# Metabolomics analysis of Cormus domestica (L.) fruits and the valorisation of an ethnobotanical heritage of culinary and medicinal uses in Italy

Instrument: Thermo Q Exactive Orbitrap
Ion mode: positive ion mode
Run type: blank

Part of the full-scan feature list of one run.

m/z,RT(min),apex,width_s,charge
192.9921,0.43,2.6e6,2,-
157.0832,0.43,9.5e5,3,-
236.0712,0.43,7.8e5,4,-
214.9739,0.43,5.7e5,2,-
220.9342,0.43,5.0e5,1,-
152.9469,0.43,4.6e5,3,-
413.2658,0.43,4.6e5,5,-
200.9583,0.43,4.5e5,1,-
164.9972,0.43,4.1e5,2,-
195.0986,0.43,3.5e5,3,-
225.0182,0.43,3.2e5,2,-
215.1250,0.43,2.8e5,2,-
140.0679,0.44,2.5e6,3,-
226.9510,0.44,2.4e6,1,-
173.0780,0.44,1.7e6,3,-
304.2607,0.44,1.5e6,2,1
115.0364,0.44,1.5e6,3,-
156.0418,0.44,1.2e6,2,-
80.9477,0.44,7.3e5,2,-
217.1041,0.44,6.8e5,3,-
145.0259,0.44,5.8e5,2,-
301.1406,0.44,4.3e5,2,-
216.9227,0.44,3.9e5,1,-
185.0417,0.44,3.6e5,6,-
142.9384,0.44,3.5e5,2,-
181.0828,0.44,3.5e5,2,-
180.1354,0.44,3.4e5,2,-
164.9202,0.44,3.2e5,1,-
171.0621,0.44,5.1e5,4,-
112.0503,0.44,4.1e5,5,-
104.1068,0.45,9.9e5,2,-
164.1278,0.45,9.9e5,2,-
203.0522,0.45,6.0e5,3,-
90.0912,0.45,5.1e5,4,-
153.0544,0.46,9.8e5,4,-
150.1123,0.46,4.2e5,4,-
106.0861,0.46,1.2e6,2,-
227.9379,0.46,3.6e5,3,-
144.9972,0.47,1.9e6,30,-
146.0810,0.47,6.6e5,263,-
